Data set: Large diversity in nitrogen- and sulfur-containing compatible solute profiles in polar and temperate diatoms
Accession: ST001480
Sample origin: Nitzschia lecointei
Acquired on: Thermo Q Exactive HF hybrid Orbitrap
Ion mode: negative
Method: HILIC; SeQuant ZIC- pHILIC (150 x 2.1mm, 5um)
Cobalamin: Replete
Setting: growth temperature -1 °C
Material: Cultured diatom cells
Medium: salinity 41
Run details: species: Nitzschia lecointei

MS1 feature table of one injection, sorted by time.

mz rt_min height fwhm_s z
211.786 7.69 1.3e5 12 -
176.817 7.71 1.4e5 23 -
213.784 7.72 2.5e5 13 -
61.004 7.74 2.9e5 13 -
137.891 7.74 7.8e4 8 -
61.005 7.75 2.0e5 21 -
215.781 7.75 1.6e5 27 -
101.060 7.75 1.1e5 13 -
96.008 7.75 9.8e4 14 -
105.045 7.77 7.5e5 5 -
131.035 7.77 7.2e5 4 -
130.040 7.77 6.9e5 4 -
171.067 7.77 6.7e5 5 -
121.051 7.77 6.6e5 4 -
118.040 7.77 6.1e5 4 -
133.051 7.77 5.5e5 4 -
159.067 7.77 5.5e5 4 -
92.024 7.77 5.3e5 8 -
82.040 7.77 5.2e5 4 -
148.051 7.77 5.1e5 4 -
65.013 7.77 5.0e5 17 -
136.051 7.77 4.6e5 4 -
157.051 7.77 4.5e5 11 -
186.078 7.77 4.4e5 4 -
163.062 7.77 3.7e5 7 -
82.029 7.77 3.6e5 6 -
147.067 7.77 3.6e5 9 -
110.035 7.77 3.4e5 6 -
150.066 7.77 3.4e5 4 -
122.035 7.77 3.2e5 9 -
68.013 7.77 2.8e5 10 -
93.008 7.77 2.7e5 8 -
173.083 7.77 2.7e5 9 -
146.071 7.77 2.4e5 9 -
177.078 7.77 2.2e5 9 -
65.997 7.77 2.1e5 23 -
124.051 7.77 2.0e5 13 -
111.055 7.77 1.8e5 13 -
323.150 7.77 1.7e5 13 -
114.019 7.77 1.5e5 9 -
73.028 7.77 1.1e5 9 -
108.056 7.77 1.1e5 11 -
214.957 7.77 1.0e5 10 -
89.023 7.77 8.8e4 6 -
131.083 7.78 1.6e5 23 -
354.005 7.78 1.3e5 7 -
199.170 7.78 1.2e5 10 -
72.992 7.78 9.8e4 5 -
60.869 7.81 3.7e5 16 -
178.815 7.83 2.5e5 22 -
60.957 7.84 2.0e5 11 -
121.028 7.87 1.5e5 35 -
88.003 7.87 1.0e5 18 -
88.039 7.89 1.2e5 18 -
152.995 7.90 1.8e5 36 -
214.081 7.92 1.5e5 7 -
61.010 7.92 1.0e5 8 -
92.959 7.92 9.2e4 6 -
129.038 7.93 1.4e5 26 -
71.013 7.93 1.2e5 34 -
180.812 7.93 1.1e5 25 -
213.074 7.94 1.7e5 9 -
102.055 7.97 4.8e5 21 -
60.869 7.97 3.4e5 7 -
60.974 7.97 1.4e5 17 -
60.967 7.99 6.9e5 23 -
114.019 8.00 1.1e5 5 -
125.035 8.00 1.0e5 5 -
137.035 8.00 8.3e4 7 -
154.899 8.00 7.1e4 8 -
61.017 8.02 6.2e5 5 -
150.066 8.02 2.2e5 12 -
124.051 8.02 1.6e5 3 -
95.024 8.02 1.6e5 8 -
107.024 8.02 1.4e5 11 -
143.107 8.02 1.4e5 42 -
108.019 8.02 1.0e5 13 -
173.828 8.02 9.3e4 8 -
171.138 8.02 9.0e4 11 -
169.833 8.06 4.6e5 32 -
167.836 8.06 4.3e5 30 -
109.040 8.09 7.3e5 8 -
145.051 8.09 6.1e5 4 -
91.029 8.09 5.4e5 4 -
121.051 8.09 4.4e5 8 -
148.051 8.09 4.0e5 4 -
118.040 8.09 3.8e5 4 -
65.013 8.09 3.7e5 15 -
131.035 8.09 3.7e5 4 -
163.062 8.09 3.6e5 5 -
157.051 8.09 3.6e5 4 -
130.040 8.09 3.5e5 5 -
186.078 8.09 3.4e5 8 -
136.051 8.09 3.4e5 4 -
171.067 8.09 3.3e5 3 -
159.067 8.09 3.2e5 4 -
122.035 8.09 2.6e5 9 -
111.055 8.09 1.7e5 11 -
173.082 8.09 1.5e5 13 -
144.056 8.09 1.3e5 9 -
189.078 8.09 1.2e5 10 -
112.922 8.12 1.0e5 4 -
99.019 8.12 8.7e4 4 -
354.005 8.12 8.7e4 5 -
136.891 8.14 7.0e5 85 -
164.034 8.14 1.5e5 28 -
60.869 8.15 3.5e5 8 -
272.081 8.15 2.3e5 14 -
60.957 8.15 1.7e5 31 -
137.891 8.15 1.3e5 20 -
101.023 8.15 8.4e4 8 -
115.039 8.15 7.7e4 6 -
165.019 8.17 2.4e5 38 -
155.037 8.17 2.0e5 36 -
188.092 8.17 1.5e5 21 -
187.097 8.17 7.5e4 6 -
256.094 8.18 1.1e5 8 -
72.992 8.18 1.0e5 22 -
95.983 8.18 6.3e4 7 -
135.894 8.21 2.7e5 74 -
170.832 8.21 1.7e5 15 -
256.910 8.21 1.0e5 14 -
171.831 8.23 2.6e5 34 -
60.979 8.23 2.6e5 4 -
210.931 8.23 1.3e5 14 -
313.007 8.23 1.3e5 23 -
208.934 8.24 3.0e5 13 -
439.071 8.24 1.7e5 124 -
61.010 8.24 1.1e5 11 -
96.008 8.24 1.1e5 41 -
258.908 8.24 9.0e4 8 -
88.003 8.24 8.7e4 6 -
96.984 8.24 7.7e4 5 -
61.005 8.26 1.8e5 7 -
60.974 8.26 1.1e5 11 -
258.976 8.29 8.7e4 6 -
61.027 8.31 2.0e5 5 -
227.437 8.31 1.5e5 51 -
366.090 8.31 7.8e4 8 -
60.869 8.32 3.2e5 5 -
214.957 8.32 2.0e5 45 -
155.910 8.32 1.1e5 29 -
60.983 8.35 5.2e5 12 -
130.040 8.35 3.2e5 5 -
115.039 8.35 1.0e5 9 -
87.044 8.35 9.0e4 26 -
141.001 8.35 7.9e4 9 -
92.024 8.37 7.5e5 4 -
65.013 8.37 5.7e5 5 -
82.040 8.37 4.3e5 4 -
131.035 8.37 3.9e5 4 -
134.035 8.37 3.9e5 5 -
120.056 8.37 3.8e5 5 -
121.051 8.37 3.7e5 7 -
157.051 8.37 3.6e5 4 -
148.051 8.37 3.6e5 4 -
171.067 8.37 3.5e5 4 -
159.067 8.37 3.3e5 4 -
136.051 8.37 3.3e5 17 -
186.078 8.37 3.2e5 5 -
68.013 8.37 3.0e5 5 -
65.997 8.37 2.9e5 13 -
110.035 8.37 2.8e5 6 -
122.035 8.37 2.6e5 5 -
124.051 8.37 2.5e5 9 -
118.040 8.37 2.3e5 5 -
93.008 8.37 2.3e5 5 -
138.066 8.37 2.0e5 5 -
175.062 8.37 1.9e5 15 -
173.082 8.37 1.8e5 5 -
370.954 8.37 1.6e5 31 -
189.078 8.37 1.4e5 13 -
121.040 8.37 1.1e5 5 -
61.010 8.37 8.7e4 6 -
257.939 8.37 6.9e4 6 -
61.001 8.38 6.8e5 25 -
212.960 8.38 4.9e5 58 -
564.275 8.38 9.5e4 11 -
61.027 8.40 1.7e5 14 -
213.074 8.41 1.2e5 9 -
157.907 8.41 7.5e4 14 -
132.899 8.43 1.9e5 27 -
488.990 8.43 1.1e5 22 -
284.268 8.43 7.7e4 23 -
60.973 8.45 9.9e4 13 -
138.019 8.45 6.5e4 20 -
60.983 8.46 4.8e5 10 -
61.004 8.46 1.4e5 20 -
101.060 8.48 8.6e4 21 -
323.023 8.48 6.4e4 11 -
180.859 8.48 6.2e4 9 -
60.869 8.49 2.8e5 13 -
147.065 8.51 4.9e5 16 -
148.051 8.51 2.6e5 11 -
107.024 8.51 2.3e5 20 -
122.035 8.51 2.0e5 8 -
95.024 8.51 1.6e5 7 -
146.072 8.51 1.5e5 6 -
99.019 8.51 1.3e5 13 -
111.019 8.51 1.1e5 22 -
173.046 8.51 1.0e5 12 -
173.083 8.51 9.1e4 6 -
368.958 8.52 2.1e5 60 -
61.036 8.52 1.4e5 36 -
111.055 8.52 1.1e5 8 -
216.942 8.52 7.6e4 16 -
126.902 8.52 6.7e4 11 -
73.028 8.54 1.3e5 18 -
144.056 8.54 1.1e5 13 -
198.078 8.54 9.4e4 10 -
61.001 8.55 5.6e5 6 -
311.169 8.55 6.3e4 6 -
141.001 8.57 6.7e4 11 -
169.097 8.58 7.8e4 11 -
108.901 8.58 6.0e4 11 -
134.882 8.58 5.9e4 13 -
76.969 8.62 3.2e5 9 -
61.115 8.62 2.6e5 10 -
60.869 8.62 2.6e5 12 -
196.064 8.62 1.3e5 63 -
143.107 8.62 1.1e5 12 -
60.983 8.63 5.5e5 16 -
60.967 8.65 3.0e5 7 -
61.027 8.65 1.5e5 9 -
154.899 8.65 8.7e4 9 -
60.957 8.66 1.3e5 16 -
146.045 8.68 1.9e5 19 -
97.972 8.68 6.4e4 10 -
252.919 8.71 9.2e4 10 -
246.057 8.74 3.6e5 100 -
150.041 8.74 8.4e4 9 -
257.939 8.74 8.4e4 24 -
256.237 8.74 6.9e4 18 -
137.891 8.77 7.5e4 13 -
154.821 8.77 6.0e4 11 -
91.021 8.77 5.9e4 7 -
132.056 8.79 5.7e5 7 -
131.035 8.79 2.5e5 8 -
92.049 8.79 7.3e4 6 -
60.983 8.80 4.8e5 12 -
121.051 8.80 2.4e5 7 -
210.059 8.80 9.0e4 20 -
138.066 8.80 8.5e4 7 -
76.969 8.83 3.3e5 32 -
126.902 8.83 9.2e4 15 -
189.078 8.85 8.6e4 10 -
61.027 8.86 1.1e5 32 -
110.898 8.86 4.7e4 11 -
248.054 8.88 1.4e5 97 -
60.979 8.88 8.0e4 25 -
108.901 8.88 5.5e4 8 -
60.983 8.89 4.3e5 3 -
157.122 8.89 9.5e4 16 -
93.008 8.89 9.3e4 9 -
116.024 8.89 9.1e4 10 -
123.055 8.89 8.1e4 34 -
65.013 8.91 2.5e5 6 -
97.972 8.91 5.7e4 7 -
154.948 8.94 7.4e4 9 -
213.073 8.94 7.3e4 35 -
154.858 8.94 6.7e4 8 -
96.975 8.96 2.6e5 39 -
256.236 8.96 6.6e4 9 -
158.000 8.97 3.3e5 76 -
155.037 8.97 2.3e5 23 -
257.939 8.97 8.1e4 7 -
129.018 8.99 1.8e5 39 -
313.007 9.00 7.8e4 12 -
60.967 9.02 3.5e5 11 -
216.942 9.02 9.6e4 19 -
115.039 9.02 8.5e4 40 -
138.019 9.02 6.6e4 9 -
154.899 9.04 2.3e5 11 -
213.948 9.04 1.4e5 38 -
61.017 9.05 2.2e5 8 -
155.101 9.05 1.6e5 12 -
116.071 9.07 1.2e5 20 -
116.024 9.07 9.4e4 10 -
95.983 9.07 6.6e4 30 -
488.991 9.08 7.0e4 7 -
137.891 9.08 6.4e4 16 -
61.017 9.10 1.9e5 13 -
209.023 9.10 7.9e4 29 -
248.925 9.11 2.8e5 71 -
96.921 9.11 1.6e5 58 -
61.005 9.11 9.7e4 14 -
124.121 9.11 9.6e4 10 -
332.981 9.11 6.7e4 7 -
80.024 9.13 7.2e4 10 -
69.008 9.13 5.3e4 11 -
109.040 9.14 4.0e5 32 -
154.505 9.14 2.1e5 8 -
60.869 9.14 2.0e5 11 -
155.500 9.14 2.0e5 23 -
155.037 9.14 2.0e5 22 -
152.986 9.14 1.5e5 41 -
81.952 9.14 1.3e5 28 -
159.001 9.14 1.3e5 30 -
111.055 9.14 5.9e4 10 -
61.001 9.16 3.4e5 16 -
256.094 9.16 1.7e5 17 -
138.066 9.16 8.4e4 10 -
107.037 9.16 7.3e4 21 -
183.102 9.17 8.4e4 17 -
138.986 9.17 8.0e4 16 -
215.074 9.17 6.7e4 21 -
110.898 9.17 5.5e4 29 -
152.995 9.19 4.9e5 20 -
144.056 9.19 1.3e5 19 -
96.984 9.19 6.2e4 35 -
133.059 9.19 5.5e4 5 -
250.922 9.21 2.5e5 71 -
160.051 9.22 5.7e4 6 -
172.027 9.22 5.3e4 10 -
61.011 9.22 4.1e4 10 -
61.001 9.24 1.8e5 8 -
87.019 9.24 4.6e4 15 -
172.062 9.25 7.9e4 14 -
133.040 9.27 7.0e4 18 -
216.942 9.28 5.9e4 13 -
233.155 9.28 5.7e4 22 -
227.440 9.30 8.4e4 10 -
200.094 9.30 6.9e4 15 -
155.104 9.30 5.7e4 8 -
227.092 9.31 6.9e4 23 -
125.899 9.31 6.5e4 22 -
117.018 9.31 5.6e4 19 -
90.009 9.33 1.3e5 12 -
190.073 9.33 6.6e4 25 -
116.034 9.33 3.9e4 13 -
99.925 9.33 3.5e4 14 -
119.024 9.36 7.0e4 9 -
115.029 9.36 3.6e4 9 -
214.945 9.37 5.3e5 68 -
286.912 9.37 7.3e4 16 -
173.056 9.37 5.5e4 8 -
252.919 9.39 8.3e4 21 -
154.947 9.39 6.1e4 6 -
145.051 9.40 5.1e5 21 -
129.892 9.40 4.2e5 30 -
146.866 9.40 3.9e5 28 -
131.035 9.40 3.0e5 11 -
120.056 9.40 2.8e5 21 -
65.997 9.40 2.0e5 5 -
110.035 9.40 1.8e5 10 -
124.051 9.40 1.7e5 5 -
99.019 9.40 1.5e5 4 -
72.992 9.40 1.4e5 28 -
108.019 9.40 1.4e5 6 -
69.008 9.40 1.0e5 8 -
160.051 9.40 8.2e4 9 -
172.028 9.40 7.9e4 8 -
173.046 9.40 7.8e4 18 -
89.013 9.40 7.7e4 21 -
183.067 9.40 7.5e4 11 -
213.089 9.40 6.6e4 7 -
202.073 9.40 6.5e4 21 -
146.035 9.40 6.4e4 7 -
210.078 9.40 6.1e4 14 -
185.083 9.40 6.1e4 14 -
184.062 9.40 5.7e4 12 -
195.044 9.40 5.6e4 8 -
96.056 9.40 4.9e4 18 -
100.003 9.40 4.8e4 15 -
162.078 9.40 4.2e4 8 -
115.014 9.40 4.2e4 8 -
131.889 9.42 4.4e5 29 -
112.984 9.42 1.5e5 32 -
123.948 9.42 7.4e4 15 -
169.097 9.42 6.9e4 25 -
332.994 9.42 6.9e4 7 -
98.973 9.42 6.6e4 32 -
217.108 9.42 4.9e4 7 -
250.049 9.42 4.1e4 9 -
144.869 9.43 3.8e5 24 -
96.921 9.43 1.9e5 20 -
104.024 9.43 4.4e4 6 -
129.055 9.43 3.3e4 7 -
152.871 9.43 3.2e4 13 -
188.092 9.45 2.4e5 14 -
182.012 9.45 2.0e5 15 -
119.034 9.45 7.2e4 15 -
60.973 9.45 4.0e4 8 -
171.029 9.45 3.9e4 8 -
99.969 9.45 3.6e4 6 -
105.018 9.46 3.7e5 17 -
142.972 9.46 2.1e5 25 -
211.972 9.46 1.7e5 11 -
346.872 9.46 1.5e5 7 -
144.969 9.46 9.0e4 23 -
131.045 9.46 3.2e4 9 -
224.972 9.48 2.1e5 9 -
66.009 9.48 1.8e5 11 -
148.863 9.48 1.1e5 31 -
108.901 9.48 8.0e4 34 -
127.075 9.48 7.2e4 12 -
80.024 9.48 6.8e4 10 -
102.055 9.48 5.7e4 24 -
160.062 9.48 5.5e4 7 -
328.169 9.48 5.0e4 7 -
